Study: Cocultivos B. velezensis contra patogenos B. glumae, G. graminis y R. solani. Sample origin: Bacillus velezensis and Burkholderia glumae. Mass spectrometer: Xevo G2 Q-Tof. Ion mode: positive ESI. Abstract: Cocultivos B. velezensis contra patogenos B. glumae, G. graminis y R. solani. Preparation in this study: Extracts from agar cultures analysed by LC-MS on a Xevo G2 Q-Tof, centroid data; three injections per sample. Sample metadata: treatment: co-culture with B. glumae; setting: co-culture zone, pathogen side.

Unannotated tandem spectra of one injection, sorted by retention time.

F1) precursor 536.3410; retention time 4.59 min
(69.0736,43)
(79.0586,46)
(81.0719,163)
(83.0882,114)
(93.0727,131)
(95.0889,233)
(96.0935,24)
(97.0675,36)
(97.1041,97)
(107.0892,104)
(109.1046,125)
(114.0943,435)
(115.0968,39)
(121.1044,158)
(125.1001,29)
(135.1204,171)
(149.1363,49)
(163.1470,23)
(174.1299,54)
(212.0766,25)
(325.2792,999)
(326.2809,197)

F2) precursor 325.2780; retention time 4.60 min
(81.0686,61)
(81.0773,35)
(109.0722,28)
(155.0537,31)
(158.1034,34)
(165.0688,27)
(167.0815,36)
(192.8714,64)
(198.1379,48)
(205.0267,43)
(207.8783,58)
(209.8768,999)
(210.8835,77)
(227.8874,332)
(228.2116,34)
(229.9236,32)
(239.9877,91)
(245.8949,154)
(274.9708,56)
(276.0154,30)
(276.9706,37)
(280.1840,30)

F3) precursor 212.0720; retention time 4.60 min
(80.9797,31)
(84.9861,34)
(91.0466,103)
(93.0750,35)
(96.0044,199)
(108.0059,51)
(109.0146,266)
(117.0607,31)
(118.0695,51)
(122.0060,64)
(122.0669,44)
(123.0162,359)
(124.1171,42)
(133.0052,30)
(135.0182,217)
(136.0220,61)
(142.0710,31)
(144.0871,80)
(165.9819,71)
(166.9903,999)
(167.9944,157)
(181.0164,31)

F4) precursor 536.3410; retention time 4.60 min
(67.0559,22)
(69.0724,65)
(79.0565,50)
(81.0724,92)
(83.0892,112)
(91.0562,36)
(93.0730,136)
(95.0886,176)
(97.0672,35)
(97.1036,95)
(107.0885,108)
(109.1033,103)
(111.1202,22)
(114.0940,412)
(121.1043,127)
(123.1189,43)
(135.1192,141)
(149.1364,40)
(151.1492,20)
(174.1292,104)
(325.2792,999)
(326.2829,183)

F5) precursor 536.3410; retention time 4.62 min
(69.0731,70)
(79.0569,56)
(81.0725,144)
(83.0869,103)
(84.0844,27)
(91.0579,47)
(93.0732,109)
(95.0887,281)
(97.0669,55)
(97.1047,117)
(107.0874,137)
(109.1051,116)
(111.1209,41)
(114.0940,440)
(121.1036,171)
(135.1198,126)
(149.1364,54)
(174.1294,231)
(212.0697,42)
(233.2252,29)
(325.2788,999)
(326.2818,233)

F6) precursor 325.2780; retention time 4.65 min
(93.0752,40)
(95.0529,30)
(97.0837,26)
(133.1008,32)
(135.0832,91)
(136.9955,60)
(149.0991,33)
(149.1084,30)
(165.1324,51)
(181.0898,32)
(194.1460,24)
(209.8781,999)
(210.0745,29)
(210.8780,167)
(221.1043,53)
(225.8813,24)
(227.8878,374)
(228.8905,39)
(245.9057,47)
(250.9004,40)
(261.2357,23)
(303.6792,24)

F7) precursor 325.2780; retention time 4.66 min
(93.0736,33)
(105.0704,36)
(107.0541,32)
(121.0694,62)
(121.1048,46)
(134.0801,48)
(135.0820,56)
(149.1004,34)
(163.1169,25)
(171.1088,32)
(207.8838,32)
(209.8788,999)
(209.9181,117)
(209.9483,53)
(210.8803,115)
(225.8849,42)
(227.8860,557)
(228.8888,107)
(239.9924,21)
(245.8989,93)
(270.2107,33)
(321.2143,31)

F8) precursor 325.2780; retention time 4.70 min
(70.0668,33)
(107.0815,26)
(128.0599,50)
(129.0681,35)
(131.0867,46)
(135.0787,29)
(145.0992,21)
(149.0945,26)
(190.8848,31)
(207.8865,29)
(209.8775,999)
(210.8750,203)
(212.2483,23)
(225.8903,32)
(227.8920,354)
(228.8888,85)
(237.1439,46)
(245.8992,84)

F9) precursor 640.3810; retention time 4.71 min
(79.0609,130)
(130.0687,121)
(170.0908,159)
(174.0989,399)
(182.1323,297)
(200.1395,302)
(207.1774,781)
(230.1394,425)
(231.1277,186)
(232.1201,149)
(256.1524,114)
(258.1324,999)
(274.1611,306)
(276.1512,130)
(276.2000,230)
(296.1659,123)
(302.1620,187)
(320.1689,317)
(350.1759,119)
(354.1713,118)
(398.1972,119)
(578.3348,273)

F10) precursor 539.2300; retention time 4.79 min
(88.0228,99)
(117.0546,161)
(131.0725,654)
(145.0987,106)
(153.0732,86)
(158.0963,86)
(167.9122,103)
(173.0958,952)
(226.2535,171)
(231.0471,116)
(244.2642,274)
(247.1418,178)
(279.2381,106)
(293.1526,110)
(327.2764,133)
(337.1195,400)
(384.3082,352)
(465.1994,527)
(479.2054,999)
(480.2178,526)
(490.3082,92)
(539.2261,578)

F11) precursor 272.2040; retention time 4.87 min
(130.0705,148)
(131.0736,129)
(132.0792,108)
(144.0851,233)
(145.0863,92)
(156.0844,83)
(157.0912,351)
(158.0992,638)
(170.0990,310)
(171.1074,231)
(172.1163,330)
(173.1227,215)
(174.1319,232)
(184.1146,482)
(185.1216,365)
(198.1317,899)
(199.1391,725)
(200.1464,999)
(201.1559,281)
(214.1632,877)
(215.1697,467)
(272.2070,154)

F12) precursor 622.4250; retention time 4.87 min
(95.0538,127)
(95.0885,83)
(101.0742,193)
(138.1304,229)
(140.1466,518)
(143.1223,338)
(144.1071,79)
(169.1128,62)
(170.1335,82)
(171.1142,65)
(184.1343,226)
(186.1514,317)
(198.1649,76)
(207.1792,999)
(208.1820,121)
(213.1038,145)
(238.1936,91)
(240.2115,170)
(256.2022,106)
(276.1979,321)
(284.2007,207)
(352.2389,72)

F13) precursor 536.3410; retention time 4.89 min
(99.0708,21)
(114.0942,999)
(115.0940,52)
(135.1227,22)
(144.0816,23)
(174.1301,155)
(175.1356,21)
(325.2815,223)
(326.2852,69)

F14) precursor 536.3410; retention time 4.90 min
(96.0838,33)
(99.0706,20)
(109.1060,20)
(114.0939,999)
(115.0948,32)
(132.1054,21)
(135.1201,20)
(174.1325,240)
(175.1338,26)
(271.1235,45)
(325.2789,193)
(326.2830,27)

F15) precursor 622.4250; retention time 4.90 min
(95.0868,140)
(101.0763,106)
(107.0879,104)
(121.1053,182)
(137.1018,140)
(138.1278,256)
(140.1457,714)
(143.1197,411)
(169.1129,196)
(184.1396,406)
(186.1515,328)
(207.1775,999)
(208.1825,140)
(212.1808,187)
(213.1046,123)
(230.1937,159)
(240.2120,365)
(256.2060,154)
(276.2025,297)
(284.2017,231)
(302.2113,123)
(321.2220,239)

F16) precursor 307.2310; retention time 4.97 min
(79.0576,102)
(81.0733,87)
(91.0587,128)
(93.0727,83)
(95.0493,55)
(105.0617,51)
(105.0718,119)
(107.0520,41)
(107.0856,46)
(109.0676,999)
(110.0710,66)
(117.0736,54)
(121.0669,86)
(163.1121,54)
(182.1087,55)
(192.8783,47)
(209.8784,747)
(210.0875,38)
(210.8839,61)
(227.8863,163)
(228.8885,41)
(290.1530,56)

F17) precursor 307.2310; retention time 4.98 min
(77.0480,47)
(79.0557,72)
(81.0730,49)
(91.0568,116)
(92.0609,32)
(93.0736,51)
(95.0518,123)
(95.0880,57)
(98.0636,35)
(105.0735,101)
(107.0875,69)
(109.0679,999)
(109.1038,40)
(119.0915,40)
(121.0659,118)
(145.1026,35)
(165.1321,62)
(209.8774,670)
(210.8836,74)
(211.2181,36)
(227.8878,216)
(245.8980,53)

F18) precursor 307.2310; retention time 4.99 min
(79.0583,143)
(91.0567,54)
(93.0711,51)
(95.0529,89)
(95.0928,34)
(105.0748,59)
(107.0515,47)
(107.0886,97)
(109.0675,999)
(110.0728,69)
(119.0881,40)
(121.0695,76)
(122.0708,33)
(123.0848,61)
(131.0887,63)
(135.0832,34)
(145.1096,45)
(173.1305,56)
(192.8704,48)
(209.8752,733)
(210.8841,113)
(227.8857,264)

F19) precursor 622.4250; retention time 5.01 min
(95.0509,171)
(101.0741,109)
(109.1035,89)
(138.1294,204)
(140.1469,621)
(143.1210,207)
(170.0963,91)
(184.1376,222)
(186.1509,309)
(189.1716,79)
(198.1674,183)
(207.1777,999)
(208.1817,74)
(213.0971,164)
(238.1964,189)
(240.2088,113)
(276.2013,244)
(277.2053,89)
(284.1993,267)
(321.2206,168)
(352.2365,83)
(622.4299,104)

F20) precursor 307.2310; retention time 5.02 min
(77.0403,54)
(81.0689,36)
(91.0584,80)
(93.0728,37)
(95.0850,114)
(105.0727,36)
(109.0659,571)
(109.1045,39)
(110.0714,50)
(118.0628,71)
(119.0877,61)
(121.0679,65)
(133.1035,36)
(165.1326,83)
(207.8820,62)
(209.8775,999)
(210.8810,141)
(227.8904,346)
(228.8979,42)
(250.8978,75)
(255.7291,44)
(261.2251,56)

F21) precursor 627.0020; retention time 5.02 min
(116.0558,999)
(117.0580,31)
(118.0501,22)
(344.9644,280)
(345.9694,33)
(346.9623,129)

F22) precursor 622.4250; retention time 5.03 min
(95.0507,255)
(101.0732,164)
(105.0719,107)
(138.1296,201)
(140.1454,559)
(143.1222,246)
(144.1146,87)
(169.1141,109)
(170.1327,124)
(184.1368,294)
(186.1508,331)
(189.1681,96)
(198.1638,120)
(207.1776,999)
(208.1845,71)
(213.1045,91)
(238.1943,191)
(240.2117,72)
(276.2004,198)
(284.2001,227)
(321.2193,222)
(352.2393,109)

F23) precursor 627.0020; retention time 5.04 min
(88.0241,22)
(116.0560,999)
(117.0575,38)
(118.0512,22)
(344.9650,290)
(345.9663,40)
(346.9623,110)

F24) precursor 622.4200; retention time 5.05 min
(79.0563,121)
(95.0513,344)
(101.0747,135)
(105.0736,112)
(119.0885,142)
(138.1336,262)
(140.1469,782)
(143.1208,547)
(147.1194,189)
(149.0255,104)
(155.1213,109)
(171.1144,116)
(184.1368,376)
(186.1525,289)
(207.1797,999)
(208.1801,209)
(213.1037,201)
(240.2118,141)
(276.2004,267)
(284.1991,335)
(321.2226,303)
(348.2731,140)

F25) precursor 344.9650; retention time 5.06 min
(86.0948,66)
(88.0203,100)
(89.0270,71)
(117.0565,66)
(117.0743,76)
(122.0042,98)
(132.0782,73)
(133.0556,64)
(141.0844,66)
(157.0894,64)
(159.0697,66)
(172.1178,83)
(174.1302,999)
(174.1593,86)
(198.1276,73)
(216.1284,73)
(259.9029,73)
(276.9201,174)
(301.1652,446)
(308.1902,66)
(318.2418,91)
(332.2174,69)

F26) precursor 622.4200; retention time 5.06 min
(95.0506,141)
(101.0746,132)
(138.1295,359)
(140.1465,904)
(143.1222,271)
(149.0266,137)
(151.1133,158)
(152.0807,156)
(169.1143,153)
(170.0949,254)
(186.1535,323)
(207.1785,999)
(212.1796,227)
(213.1068,208)
(238.1958,299)
(256.1999,204)
(276.1973,239)
(284.2006,598)
(293.2010,276)
(321.2180,173)
(326.2199,155)
(331.2619,173)

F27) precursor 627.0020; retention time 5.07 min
(88.0224,26)
(116.0559,999)
(117.0582,38)
(344.9638,294)
(345.9655,25)
(346.9623,110)

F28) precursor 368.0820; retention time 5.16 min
(75.9972,31)
(86.0701,33)
(88.0244,999)
(90.0169,71)
(109.1035,48)
(116.0544,906)
(117.0533,31)
(118.0509,145)
(123.9068,32)
(135.9884,49)
(149.9436,85)
(150.9560,67)
(173.0431,174)
(175.0410,40)
(179.9845,60)
(208.9669,98)
(210.0178,53)
(211.9666,36)
(229.9717,60)
(242.1426,31)
(285.0125,91)
(287.8501,120)

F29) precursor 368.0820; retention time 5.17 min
(77.0415,43)
(88.0248,947)
(89.0251,119)
(116.0566,999)
(117.0590,49)
(118.0531,55)
(131.0741,52)
(132.9931,49)
(137.0268,46)
(137.1005,46)
(145.0117,42)
(149.9495,43)
(158.0978,114)
(171.1160,52)
(173.0273,76)
(173.0377,62)
(173.0447,195)
(183.1130,57)
(201.0323,71)
(235.0654,52)
(275.1624,85)
(288.8618,68)

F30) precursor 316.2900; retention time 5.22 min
(70.0676,143)
(81.0736,25)
(88.0781,815)
(91.0565,42)
(95.0896,44)
(103.0573,96)
(106.0887,999)
(107.0931,36)
(109.1020,28)
(120.0840,178)
(157.0995,25)
(170.0994,112)
(171.1100,71)
(172.1157,38)
(184.1142,66)
(228.1083,26)
(244.1029,32)
(254.2519,34)
(255.2341,269)
(256.2345,36)
(259.3261,26)
(298.2809,68)

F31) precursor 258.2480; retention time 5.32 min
(107.0476,156)
(116.9340,293)
(117.0653,150)
(130.0606,306)
(132.9019,175)
(137.0766,156)
(138.1022,175)
(144.0755,150)
(156.9690,156)
(158.1005,793)
(170.0958,212)
(175.0901,156)
(188.0265,169)
(188.1107,181)
(212.2404,999)
(215.2479,156)
(229.0810,206)
(230.2462,606)
(235.1275,156)
(236.9916,150)
(240.2392,731)
(241.2332,181)

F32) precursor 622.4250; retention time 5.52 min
(95.0517,135)
(101.0735,182)
(112.1133,96)
(156.1411,726)
(189.1660,69)
(207.1777,908)
(208.1826,110)
(212.1796,999)
(213.1659,503)
(230.1890,155)
(240.1743,583)
(241.1795,86)
(256.2057,431)
(257.1921,249)
(258.1892,141)
(276.2000,243)
(284.2007,234)
(302.2111,307)
(308.2112,83)
(321.2160,81)
(336.2068,94)
(398.2415,63)

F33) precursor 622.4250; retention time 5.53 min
(95.0509,163)
(95.0884,70)
(101.0741,134)
(112.1145,96)
(156.1418,691)
(189.1654,80)
(207.1776,933)
(208.1800,123)
(212.1788,999)
(213.1679,538)
(230.1904,231)
(240.1754,648)
(256.2059,394)
(257.1907,230)
(258.1857,110)
(274.2141,91)
(276.2001,255)
(284.2021,201)
(302.2117,282)
(321.2198,106)
(336.2111,78)
(398.2421,93)

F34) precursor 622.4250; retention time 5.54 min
(95.0532,131)
(101.0735,134)
(112.1142,120)
(156.1415,794)
(157.1417,78)
(207.1779,846)
(208.1815,112)
(212.1790,999)
(213.1656,475)
(230.1880,226)
(240.1732,702)
(241.1647,137)
(256.2061,490)
(257.1922,275)
(258.1862,85)
(274.2168,100)
(276.2003,296)
(284.2001,210)
(302.2107,285)
(321.2221,77)
(336.2102,78)
(398.2468,76)

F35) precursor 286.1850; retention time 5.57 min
(91.0567,37)
(128.0637,32)
(129.0723,39)
(141.0730,23)
(142.0810,24)
(156.0846,241)
(157.0895,119)
(158.0946,36)
(168.0810,50)
(169.0923,39)
(170.0996,999)
(171.1063,793)
(172.1118,137)
(183.1068,33)
(184.1152,178)
(185.1207,20)
(196.1143,39)
(197.1234,33)
(198.1303,48)
(240.1777,44)
(240.2324,25)

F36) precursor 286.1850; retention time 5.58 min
(128.0616,28)
(129.0718,45)
(142.0791,20)
(155.0856,46)
(156.0848,268)
(157.0922,139)
(169.0912,20)
(170.0998,999)
(171.1067,623)
(172.1130,131)
(182.1009,31)
(184.1152,177)
(185.1203,43)
(196.1152,36)
(197.1206,32)
(240.1806,24)
(240.2333,21)

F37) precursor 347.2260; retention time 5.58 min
(91.0585,23)
(93.0753,28)
(95.0938,26)
(118.0666,98)
(130.0665,39)
(132.0845,256)
(134.0999,60)
(144.0832,104)
(145.0914,36)
(158.1007,219)
(159.1040,90)
(160.1181,24)
(172.1186,25)
(174.1310,999)
(175.1351,58)
(219.0985,34)
(273.1331,24)
(287.1618,29)
(317.2063,87)
(318.2134,34)
(331.2216,33)
(332.2240,51)

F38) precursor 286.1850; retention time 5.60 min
(128.0652,30)
(129.0703,24)
(141.0727,22)
(155.0864,29)
(156.0839,301)
(157.0912,174)
(169.0928,24)
(170.1000,999)
(171.1072,654)
(172.1135,152)
(184.1161,210)
(185.1201,38)
(196.1156,46)
(197.1237,23)
(240.1777,40)

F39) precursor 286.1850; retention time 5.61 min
(128.0659,59)
(129.0764,28)
(155.0875,32)
(156.0842,278)
(157.0909,164)
(168.0842,21)
(170.1001,999)
(171.1070,661)
(172.1136,158)
(184.1156,217)
(185.1166,25)
(196.1151,33)
(197.1258,24)
(198.1287,24)
(240.1809,46)

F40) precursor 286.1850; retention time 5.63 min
(128.0650,45)
(129.0717,28)
(143.0806,21)
(156.0841,306)
(157.0919,234)
(158.0922,38)
(169.0914,35)
(170.0996,999)
(171.1072,845)
(172.1140,193)
(182.0991,33)
(183.1054,22)
(184.1160,207)
(185.1169,30)
(196.1125,55)
(197.1234,49)
(198.1322,47)
(240.1756,36)

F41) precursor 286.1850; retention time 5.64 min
(91.0556,23)
(94.0651,25)
(128.0676,28)
(142.0745,27)
(144.0832,28)
(153.0764,34)
(155.0857,28)
(156.0851,246)
(157.0924,151)
(168.0802,29)
(169.0919,26)
(170.0995,999)
(171.1071,697)
(172.1147,194)
(173.1154,29)
(183.1080,22)
(184.1152,153)
(185.1181,29)
(197.1210,37)
(198.1329,49)
(210.1317,24)
(215.0915,25)

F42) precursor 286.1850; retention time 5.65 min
(88.0776,23)
(91.0585,20)
(127.0546,27)
(128.0653,56)
(129.0723,73)
(141.0736,31)
(153.0711,27)
(155.0889,26)
(156.0832,295)
(157.0909,268)
(158.0954,31)
(167.0767,35)
(169.0965,27)
(170.0990,999)
(171.1070,670)
(172.1139,220)
(182.1020,39)
(184.1171,196)
(185.1182,22)
(196.1159,62)
(197.1277,59)
(198.1292,43)

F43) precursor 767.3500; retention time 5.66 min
(127.0389,7)
(127.1106,6)
(139.0781,7)
(155.0708,7)
(165.1425,6)
(169.0948,9)
(171.0620,14)
(204.0937,6)
(287.1551,6)
(294.2083,12)
(419.2352,6)
(635.2834,39)
(637.7495,14)
(660.3902,7)
(662.3443,7)
(763.1862,6)
(765.4245,11)
(767.3472,999)

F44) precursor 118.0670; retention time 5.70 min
(61.0081,43)
(63.0258,57)
(65.0417,80)
(73.0108,24)
(74.0154,51)
(77.0335,65)
(77.0377,102)
(77.0440,114)
(78.0477,24)
(87.0260,46)
(88.0346,47)
(89.0416,942)
(90.0483,322)
(91.0563,999)
(92.0526,77)
(101.0404,45)
(102.0548,24)
(111.0304,29)
(112.0309,35)
(113.0409,24)
(116.0567,61)
(118.0679,398)

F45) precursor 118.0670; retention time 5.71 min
(65.0410,207)
(74.0158,28)
(75.0292,76)
(77.0414,302)
(78.0427,33)
(88.0319,98)
(89.0405,999)
(90.0477,428)
(91.0568,979)
(92.0589,29)
(93.0615,77)
(101.0334,25)
(102.0508,28)
(103.0532,20)
(111.0292,50)
(113.0349,44)
(115.0577,33)
(116.0527,55)
(118.0645,222)

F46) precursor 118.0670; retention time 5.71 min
(65.0411,106)
(74.0212,27)
(77.0419,246)
(78.0392,31)
(87.0244,37)
(89.0403,891)
(90.0477,400)
(91.0567,999)
(92.0625,43)
(101.0383,116)
(115.0600,37)
(116.0494,49)
(118.0664,277)

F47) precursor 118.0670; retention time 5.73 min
(65.0405,64)
(69.0252,23)
(74.0164,32)
(76.0334,78)
(77.0417,194)
(78.0382,65)
(81.0268,28)
(87.0252,31)
(89.0410,937)
(89.1156,31)
(90.0476,494)
(91.0564,999)
(92.0622,50)
(94.0322,23)
(100.0362,36)
(102.0439,26)
(104.0560,39)
(106.0325,28)
(110.0132,31)
(111.0216,36)
(116.0497,47)
(118.0684,264)

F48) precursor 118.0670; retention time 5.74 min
(63.0237,35)
(65.0409,135)
(74.0195,53)
(75.0244,35)
(77.0416,132)
(78.0465,36)
(81.0214,27)
(86.0149,35)
(87.0246,42)
(88.0315,38)
(89.0416,999)
(90.0473,472)
(91.0560,917)
(92.0598,71)
(93.0615,27)
(101.0408,29)
(103.0569,23)
(111.0296,29)
(113.0418,37)
(115.0559,56)
(116.0521,22)
(118.0654,191)

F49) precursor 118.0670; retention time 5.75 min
(63.0231,37)
(65.0404,59)
(77.0413,207)
(86.0188,31)
(87.0269,72)
(89.0406,771)
(90.0491,383)
(90.0761,24)
(91.0564,999)
(91.1125,25)
(92.0618,66)
(99.0217,24)
(102.0346,29)
(114.8710,28)
(115.0591,35)
(116.0544,21)
(118.0675,199)

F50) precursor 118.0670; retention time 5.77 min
(65.0421,86)
(74.0171,28)
(75.0277,22)
(77.0393,253)
(78.0411,23)
(81.0300,23)
(86.0140,22)
(87.0265,25)
(88.0320,85)
(89.0409,709)
(90.0473,311)
(91.0570,999)
(92.0597,99)
(96.0309,33)
(99.0264,25)
(100.0335,42)
(102.0448,43)
(113.0424,23)
(114.0487,23)
(118.0684,297)

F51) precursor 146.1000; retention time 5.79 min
(62.9335,123)
(76.0337,164)
(88.0330,123)
(89.0404,294)
(91.0575,999)
(93.0606,407)
(100.0335,120)
(101.0360,176)
(102.0444,145)
(104.0547,139)
(105.9538,148)
(115.0542,490)
(116.0535,264)
(117.0597,451)
(118.0668,471)
(127.0560,161)
(128.0592,217)
(129.0621,128)
(130.0678,494)
(131.0781,131)
(143.0748,145)
(144.0813,158)

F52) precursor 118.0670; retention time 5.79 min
(61.0864,27)
(63.0237,44)
(65.0409,78)
(75.0294,68)
(77.0419,363)
(78.0367,26)
(81.0261,63)
(82.0344,40)
(84.0010,38)
(85.0069,82)
(87.0267,42)
(88.0326,46)
(89.0409,999)
(89.0690,29)
(90.0473,499)
(91.0559,819)
(93.0628,43)
(94.0334,40)
(95.0388,27)
(100.0291,44)
(115.0524,55)
(118.0673,419)

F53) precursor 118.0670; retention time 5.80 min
(65.0396,93)
(74.0174,28)
(75.0225,136)
(77.0419,333)
(78.0398,37)
(79.0400,28)
(80.0585,33)
(89.0426,999)
(90.0472,412)
(91.0581,798)
(92.0556,86)
(92.0637,67)
(93.0623,54)
(94.0305,33)
(94.0382,28)
(98.0144,47)
(100.0330,56)
(103.0411,28)
(109.0062,31)
(115.0547,38)
(116.0536,27)
(118.0668,284)

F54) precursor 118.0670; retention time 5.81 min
(65.0415,313)
(70.0336,47)
(74.0192,36)
(75.0230,39)
(76.0358,37)
(77.0415,461)
(78.0365,36)
(86.0189,45)
(88.0342,114)
(89.0410,812)
(90.0393,152)
(90.0481,521)
(91.0564,999)
(92.0501,42)
(92.0591,76)
(93.0600,42)
(93.0739,45)
(105.0797,55)
(110.0181,40)
(115.0613,45)
(116.0587,79)
(118.0671,223)

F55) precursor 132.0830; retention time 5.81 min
(77.0377,53)
(89.0407,456)
(90.0492,190)
(91.0595,157)
(92.0575,56)
(93.0576,52)
(94.0670,74)
(100.0345,62)
(102.0448,91)
(103.0491,53)
(104.0538,79)
(105.0740,139)
(106.0705,90)
(115.0559,227)
(116.0611,70)
(117.0611,999)
(118.0658,349)
(127.0582,50)
(130.0576,125)
(130.0648,79)
(130.0714,104)
(132.0831,151)

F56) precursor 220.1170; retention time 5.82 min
(65.0424,33)
(92.0525,297)
(93.0593,67)
(102.0501,22)
(115.0571,999)
(116.0629,212)
(117.0663,36)
(127.0569,45)
(128.0650,846)
(129.0694,87)
(142.0685,54)
(143.0761,912)
(144.0788,69)
(178.0841,24)
(202.0789,81)
(203.0878,34)
(204.0863,138)
(205.0900,40)
(217.0895,86)
(218.0973,96)
(220.1146,47)

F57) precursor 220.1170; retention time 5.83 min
(65.0406,37)
(89.0409,32)
(92.0519,337)
(93.0607,56)
(102.0483,37)
(115.0571,999)
(116.0628,251)
(117.0672,31)
(127.0585,35)
(128.0651,991)
(129.0676,64)
(142.0678,71)
(143.0762,970)
(144.0774,86)
(178.0811,40)
(202.0820,77)
(203.0841,33)
(204.0851,101)
(205.0917,33)
(217.0929,76)
(218.0998,71)
(220.1147,56)

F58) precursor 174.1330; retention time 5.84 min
(77.0414,123)
(90.0482,75)
(91.0570,763)
(93.0602,115)
(103.0559,75)
(104.0520,74)
(106.0674,224)
(115.0572,246)
(117.0607,725)
(118.0674,624)
(119.0733,110)
(127.0572,95)
(128.0627,92)
(130.0683,626)
(131.0737,242)
(132.0833,201)
(143.0764,269)
(144.0839,999)
(145.0897,149)
(158.0992,354)
(159.1053,109)
(168.0848,70)

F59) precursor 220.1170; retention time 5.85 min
(65.0404,39)
(92.0526,320)
(93.0572,59)
(102.0485,50)
(115.0567,999)
(116.0630,196)
(117.0640,31)
(127.0558,43)
(128.0650,826)
(129.0680,77)
(142.0664,52)
(143.0761,831)
(144.0790,76)
(178.0782,31)
(202.0805,95)
(204.0859,87)
(205.0921,50)
(217.0933,90)
(218.0976,104)
(220.1164,64)

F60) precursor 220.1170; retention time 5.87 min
(65.0381,49)
(65.0454,26)
(89.0401,33)
(92.0525,227)
(93.0612,72)
(115.0563,999)
(116.0617,167)
(117.0752,29)
(127.0524,35)
(128.0647,791)
(129.0683,28)
(142.0682,89)
(143.0762,909)
(144.0797,73)
(165.0730,22)
(193.1042,22)
(202.0857,60)
(204.0840,105)
(205.0880,23)
(217.0942,106)
(218.1020,52)
(220.1149,96)

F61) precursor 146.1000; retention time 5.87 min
(62.9314,911)
(62.9584,78)
(64.9308,999)
(79.0797,52)
(91.0521,170)
(91.0577,68)
(91.0619,112)
(101.0395,50)
(102.0468,170)
(103.9583,170)
(104.0642,67)
(105.0692,67)
(105.9561,260)
(105.9788,67)
(109.0465,73)
(115.0612,147)
(117.0601,101)
(119.0840,54)
(123.9914,63)
(128.0571,132)
(130.0688,209)
(144.0812,94)

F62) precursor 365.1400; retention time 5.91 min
(82.0816,152)
(125.0944,275)
(132.0892,142)
(157.1093,280)
(161.0066,207)
(163.0036,215)
(196.9803,128)
(197.9648,133)
(197.9780,207)
(203.0438,142)
(223.9855,196)
(231.9535,544)
(232.9608,185)
(233.9536,999)
(234.9606,237)
(235.9472,370)
(240.0175,198)
(242.0154,384)
(248.9675,133)
(255.2139,180)
(298.9335,147)
(311.9523,359)

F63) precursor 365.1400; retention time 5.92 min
(81.0718,191)
(186.1098,179)
(195.9732,132)
(198.9774,305)
(202.9561,225)
(205.9597,157)
(226.0210,215)
(228.0240,234)
(231.9633,154)
(233.9525,999)
(234.9508,345)
(235.9501,231)
(236.1887,142)
(238.0273,246)
(240.0179,299)
(242.0190,123)
(259.9744,154)
(263.9680,203)
(276.2425,154)
(280.1963,200)
(289.8348,222)
(347.9337,191)
